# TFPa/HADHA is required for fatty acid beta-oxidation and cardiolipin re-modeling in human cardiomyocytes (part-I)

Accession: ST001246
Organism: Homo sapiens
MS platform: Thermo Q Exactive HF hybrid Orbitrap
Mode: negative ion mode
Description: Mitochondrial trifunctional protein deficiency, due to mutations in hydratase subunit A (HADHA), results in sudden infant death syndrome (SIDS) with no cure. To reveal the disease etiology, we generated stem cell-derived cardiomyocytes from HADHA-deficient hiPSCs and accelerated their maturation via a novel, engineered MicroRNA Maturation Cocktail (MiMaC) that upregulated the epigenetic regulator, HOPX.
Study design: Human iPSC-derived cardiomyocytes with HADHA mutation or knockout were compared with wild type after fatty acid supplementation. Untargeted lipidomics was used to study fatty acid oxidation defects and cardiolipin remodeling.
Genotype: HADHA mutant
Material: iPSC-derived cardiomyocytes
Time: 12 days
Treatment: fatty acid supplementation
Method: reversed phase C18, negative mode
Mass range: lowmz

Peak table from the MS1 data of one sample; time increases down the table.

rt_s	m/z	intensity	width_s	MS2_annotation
340	100.932	3.6e6	6
340	802.598	1.3e6	5
341	158.974	5.5e6	11
341	774.545	1.8e6	5
342	100.932	3.8e6	2
342	750.545	8.6e7	4
342	595.542	1.2e7	3	C36H71N2O4-
342	581.527	7.1e6	4	C35H69N2O4-
342	724.530	3.8e6	3
342	584.526	1.9e6	4
342	598.517	1.7e6	4
342	778.598	1.6e6	4
342	695.504	1.3e6	3
343	870.624	3.5e6	5	PC 38:3, C46H86NO8P [M+CH3COO]-
343	598.543	2.8e6	4
343	395.389	2.2e6	4
343	850.471	1.6e6	5
345	776.561	2.2e7	4	C45H80NO7P [M-H]-
345	804.614	4.9e6	4
345	790.598	1.9e6	4
347	674.514	2.3e6	4	C37H74NO7P [M-H]-
347	753.564	1.9e6	4
347	896.640	1.3e6	4	PC 40:4, C48H88NO8P [M+CH3COO]-
349	596.527	2.3e7	4	C36H70NO5-
349	100.932	4.0e6	5
349	584.526	1.5e6	4
350	610.542	2.5e7	4	Cer 35:1;O2, C35H69NO3 [M+CH3COO]-
350	700.530	2.1e7	5	C39H76NO7P [M-H]-
350	792.556	6.4e6	4	PE 40:5, C45H80NO8P [M-H]-
350	613.517	5.5e6	5
350	586.498	3.9e6	4
350	710.504	2.8e6	5
350	550.520	1.9e6	4
351	768.556	3.2e6	6	PE 38:3, C43H80NO8P [M-H]-
352	100.932	4.2e6	3
353	750.545	5.3e7	4	C43H78NO7P [M-H]-
353	158.974	6.2e6	13
353	776.561	7.5e6	4	C45H80NO7P [M-H]-
353	896.640	2.8e6	4
356	726.545	9.3e6	5	C41H78NO7P [M-H]-
356	817.645	1.5e6	4	C43H87N2O6P [M+CH3COO]-
357	806.593	3.7e6	5
358	820.609	9.3e6	5	PC 34:0, C42H84NO8P [M+CH3COO]-
360	869.676	1.4e6	4	C49H94N2O8P-
362	794.572	3.7e7	5	PE 40:4, C45H82NO8P [M-H]-
362	846.624	1.2e7	5	PC 36:1, C44H86NO8P [M+CH3COO]-
362	768.556	4.9e6	5	PE 38:3, C43H80NO8P [M-H]-
362	832.609	3.8e6	6
362	609.558	1.6e6	4	C37H73N2O4-
365	675.521	2.1e6	5
365	661.506	1.3e6	5
365	872.640	1.2e6	7	PC 38:2, C46H88NO8P [M+CH3COO]-
367	718.540	5.8e6	5	PE 34:0, C39H78NO8P [M-H]-
367	776.561	3.9e6	4	C45H80NO7P [M-H]-
368	100.932	3.6e6	5
369	610.542	1.0e7	4	C37H72NO5-
369	701.537	2.4e6	4
369	627.533	2.4e6	4
369	600.513	2.0e6	4
369	687.521	1.9e6	4
370	744.556	2.7e7	5
370	752.561	1.4e7	5	C43H80NO7P [M-H]-
370	624.558	1.1e7	4	C36H71NO3 [M+CH3COO]-
372	608.563	2.7e6	3	C38H74NO4-
372	594.547	2.2e6	4
372	770.571	2.5e6	5	PE 38:2, C43H82NO8P [M-H]-
374	820.587	1.5e6	4	PE 42:5, C47H84NO8P [M-H]-
375	100.932	4.3e6	8
375	651.521	1.7e6	5
377	158.974	6.6e6	9
377	100.932	4.5e6	2
380	100.932	4.4e6	3
380	134.894	1.5e6	5
381	778.577	3.7e7	5	C45H81NO7P-
381	491.360	4.2e6	20
381	752.561	2.4e6	4	C43H80NO7P [M-H]-
381	449.313	2.0e6	20
381	344.135	1.3e6	37
383	609.558	1.7e7	5	C37H73N2O4-
383	623.574	1.3e7	5	C38H75N2O4-
384	626.548	4.3e6	5
384	599.530	3.6e6	4
384	723.536	4.0e6	5
385	702.545	2.5e6	5	C39H77NO7P-
386	115.919	1.2e6	4
386	780.592	2.6e6	4
387	703.549	1.4e6	4
387	100.932	5.1e6	4
388	729.565	3.0e6	6
390	728.561	6.7e6	6	C41H80NO7P [M-H]-
390	796.587	1.1e7	5	PE 40:3, C45H84NO8P [M-H]-
390	798.594	1.6e6	5
391	797.591	5.7e6	5
392	804.593	1.9e6	4	C47H84NO7P [M-H]-
392	871.692	1.3e7	5	C49H96N2O8P-
392	857.677	5.7e6	6	C48H94N2O8P-
394	872.696	7.1e6	5
394	754.577	1.6e6	8	C43H82NO7P [M-H]-
395	845.677	2.5e6	5
395	831.661	1.2e6	6
398	529.463	2.3e7	4
401	780.593	1.4e6	5	C45H84NO7P [M-H]-
403	100.932	6.4e6	5
403	627.521	1.8e6	5
403	115.919	1.6e6	3
405	158.974	1.2e7	20
405	100.932	7.5e6	4
405	115.919	2.0e6	2
405	772.587	1.9e6	5	PE 38:1, C43H84NO8P [M-H]-
405	679.508	1.5e6	2
405	159.975	1.3e6	10
405	127.000	1.3e6	6
406	703.553	1.1e7	4
406	653.537	8.8e6	4
406	689.537	6.4e6	4
406	639.521	3.8e6	4
408	780.593	7.0e6	5	C45H84NO7P [M-H]-
408	844.645	2.8e6	5
408	115.919	1.6e6	3
408	871.662	1.5e6	4
409	679.553	3.2e6	5
409	665.537	2.1e6	5
409	845.648	1.7e6	5
409	854.674	1.4e6	5	C49H92NO10-
410	868.690	2.8e6	5	C48H91NO8 [M+CH3COO]-
410	652.589	1.8e6	4
411	638.574	2.2e6	3
411	655.565	1.3e6	4
412	115.919	1.7e6	3
412	100.932	6.6e6	2
412	622.579	2.1e6	3
412	636.594	1.8e6	4
414	100.932	6.1e6	2
415	704.621	2.4e6	4
415	680.578	2.4e6	4
415	690.605	2.1e6	4	C43H80NO5-
415	707.596	2.0e6	4
415	804.583	1.3e6	4
416	100.932	5.8e6	2
417	127.000	1.4e6	13
418	100.932	7.3e6	6
418	115.919	2.0e6	8
419	116.927	1.2e6	18
422	115.919	1.7e6	9
424	127.000	1.6e6	4
424	627.561	3.7e6	5
425	637.590	8.7e6	4	C39H77N2O4-
425	651.605	8.1e6	4	C40H79N2O4-
425	654.580	4.7e6	5
425	751.567	4.2e6	5
426	756.592	2.0e6	5
426	127.000	1.5e6	2
434	873.708	4.9e6	5
434	859.692	2.8e6	5
439	100.932	7.4e6	4
439	367.244	1.8e6	13
442	158.975	1.1e7	13
442	100.932	7.4e6	7
442	115.920	1.9e6	12
442	146.965	1.2e6	8
445	681.568	1.7e6	5
447	706.636	2.0e7	5
447	692.621	1.8e7	5	C43H82NO5-
447	682.592	9.3e6	6
447	709.611	7.5e6	6
447	806.598	5.2e6	6
448	646.614	1.6e6	5	C42H80NO3-
449	127.000	2.1e6	28
449	870.705	1.2e6	5	C50H96NO10-
450	680.621	2.9e6	5	C40H79NO3 [M+CH3COO]-
450	666.604	2.4e6	5	C41H80NO5-
452	690.641	2.7e6	5	C44H84NO4-
452	676.626	2.5e6	5	C43H82NO4-
452	656.576	1.7e6	5
452	100.932	7.2e6	5
452	664.626	1.6e6	4
452	650.610	1.5e6	4
460	116.927	1.3e6	2
461	100.932	7.7e6	6
464	127.000	2.0e6	4
464	491.360	1.7e6	8
465	115.920	2.0e6	16
473	158.975	1.4e7	32
473	159.975	1.5e6	50
473	116.927	1.3e6	19
474	100.932	7.7e6	6
474	115.919	2.0e6	6
474	146.965	1.3e6	34
478	100.932	7.5e6	4
483	158.974	1.2e7	4
483	100.932	7.7e6	4
485	158.974	1.2e7	14
485	100.932	7.7e6	4
487	684.607	3.7e6	5
487	711.627	2.7e6	5
487	808.614	2.1e6	4
487	708.652	4.9e6	4	Cer 42:1;O2, C42H83NO3 [M+CH3COO]-
487	694.636	3.9e6	4	C43H84NO5-
488	127.000	2.5e6	21
489	100.932	7.0e6	4
492	678.641	1.7e6	5
492	692.657	1.6e6	5
492	134.893	2.2e6	2
494	723.982	2.6e6	5
495	491.360	3.2e6	8
495	723.480	2.9e6	5
497	127.000	2.1e6	7
497	100.932	7.0e6	5
498	116.927	1.3e6	3
499	100.932	7.5e6	2
500	116.927	1.2e6	2
501	158.974	1.2e7	4
505	158.974	1.3e7	7
505	100.932	8.4e6	4
505	115.919	2.1e6	18
505	116.927	1.3e6	3
506	127.000	2.6e6	17
509	158.974	1.1e7	5
512	134.893	1.3e6	5
513	724.488	1.8e6	5
516	134.893	2.5e6	2
517	134.894	1.3e6	3
518	100.932	7.0e6	5
520	100.932	8.1e6	4
521	158.974	1.3e7	9
523	158.974	1.3e7	3
523	100.932	8.6e6	3
523	116.927	1.3e6	11
526	158.974	1.3e7	27
526	100.932	8.4e6	6
526	115.919	2.3e6	17
529	863.694	1.7e6	4
530	134.893	1.8e6	3
533	725.496	1.8e6	6
534	100.932	5.5e6	3
534	134.894	1.5e6	2
536	100.932	6.2e6	3
538	115.919	2.0e6	8
539	116.927	1.2e6	6
541	100.932	7.8e6	5
543	100.932	8.4e6	3
546	100.932	8.0e6	3
546	115.919	2.1e6	15
548	100.932	7.7e6	5
548	116.927	1.2e6	5
551	134.893	1.4e6	3
555	100.932	7.7e6	4
556	115.919	2.2e6	3
557	100.932	8.8e6	4
558	116.927	1.3e6	5
562	100.932	8.0e6	2
565	367.244	2.2e6	80
566	158.975	1.4e7	37
566	100.932	9.0e6	4
566	115.920	2.4e6	10
566	101.932	1.3e6	6
567	112.984	1.3e6	14
568	100.932	7.8e6	2
569	115.920	2.2e6	3
577	159.975	1.8e6	99
577	115.919	2.4e6	13
577	116.927	1.3e6	1
578	100.932	9.0e6	10
579	101.932	1.2e6	13
584	115.919	2.1e6	2
584	112.984	1.3e6	6
586	100.932	8.6e6	7
586	115.920	2.3e6	6
589	491.360	3.3e6	46
589	449.313	1.9e6	73
589	100.932	8.1e6	4
593	112.984	1.4e6	8
594	158.974	1.2e7	51
594	100.932	7.7e6	3
594	115.919	2.0e6	11
597	100.932	7.5e6	4
599	100.932	7.1e6	2
600	112.984	1.5e6	8
601	100.932	7.3e6	3
603	112.984	1.5e6	3
603	115.919	1.8e6	3
607	100.932	6.8e6	2
607	115.919	1.7e6	2
608	112.984	1.5e6	6
609	100.932	7.3e6	4
609	115.919	1.9e6	8
613	112.984	1.9e6	6
616	100.932	5.4e6	4
619	100.932	6.8e6	3
619	115.919	1.8e6	8
625	115.919	1.8e6	3
625	100.932	7.4e6	7
626	115.919	1.6e6	4
629	100.932	6.7e6	2
632	100.932	6.5e6	3
633	112.984	1.9e6	22
635	100.932	7.8e6	4
635	146.965	3.4e6	45
635	115.919	2.2e6	5
638	100.932	6.4e6	3
639	112.984	2.0e6	3
642	100.932	5.5e6	2
643	505.375	7.0e6	88	C27H53O8-
643	463.328	4.2e6	75	C24H47O8-
643	112.984	2.2e6	4
643	358.151	1.8e6	90
645	100.932	6.5e6	2
645	506.378	2.4e6	90
649	100.932	9.2e6	5
649	115.919	2.3e6	4
653	100.932	7.9e6	5
657	158.974	1.2e7	7
658	115.919	2.4e6	3
661	158.974	1.6e7	19
661	100.932	9.4e6	6
665	146.965	4.3e6	4
671	112.984	1.7e6	9
671	116.927	1.2e6	8
671	100.932	9.9e6	9
671	115.919	2.4e6	17
671	243.953	1.3e6	9
676	100.932	9.3e6	4
679	158.974	1.9e7	13
679	100.932	1.2e7	3
679	115.919	2.9e6	14
679	367.244	2.4e6	38
679	159.975	2.2e6	26
680	112.984	1.6e6	5
681	101.932	1.6e6	25
682	100.932	1.1e7	5
682	116.927	1.3e6	11
691	158.974	1.5e7	3
694	100.932	4.0e6	2
694	127.000	6.4e6	165
695	184.043	2.3e6	6
696	391.289	4.0e7	44
696	377.273	1.8e7	150
696	244.064	4.7e6	7
696	100.932	4.0e6	2
696	230.049	2.8e6	6
696	112.984	2.1e6	22
699	146.965	1.8e6	3
700	100.932	1.1e7	5
701	159.975	1.8e6	6
702	115.919	3.0e6	6
702	491.360	2.8e6	27
703	101.932	1.6e6	7
705	116.927	1.3e6	9
706	112.984	1.3e6	3
708	100.932	1.2e7	4
708	101.932	1.8e6	4
711	100.932	1.3e7	3
713	100.932	1.4e7	3
714	158.974	2.1e7	17
715	116.927	1.4e6	2
720	116.928	1.3e6	4
720	100.932	1.7e7	7
720	369.241	1.4e6	36
721	101.932	2.2e6	4
723	100.932	2.2e7	5
723	367.244	4.2e6	36
723	159.975	3.0e6	21
723	127.000	2.6e6	5
727	127.000	2.4e6	5
729	100.932	2.0e7	3
729	101.932	2.8e6	4
732	100.932	2.2e7	4
732	159.975	3.8e6	11
732	127.000	1.9e6	4
733	116.928	1.9e6	3
734	101.932	3.2e6	3
735	101.932	2.8e6	2
736	127.000	1.4e6	5
738	100.932	2.2e7	6
738	101.932	3.1e6	2
740	146.965	2.6e6	22
740	1025.965	5.6e6	2
742	134.893	1.5e6	6
743	101.932	3.5e6	5
745	158.974	3.8e7	32
745	100.932	2.6e7	9
745	139.006	2.4e6	33
745	283.264	8.5e6	48
745	255.233	6.6e6	49
745	293.176	1.4e6	38
747	284.268	1.7e6	48
750	100.932	2.7e7	3
750	101.932	3.7e6	6
751	158.974	5.2e7	5
751	159.975	5.9e6	17
752	116.920	1.2e6	18
754	158.974	7.8e7	7
754	159.975	8.3e6	3
754	101.932	6.9e6	4
754	156.980	3.8e6	6
754	160.973	2.4e6	13
755	116.927	4.4e6	9
756	116.920	1.7e6	4
756	100.932	5.5e7	6
756	115.919	1.4e7	13
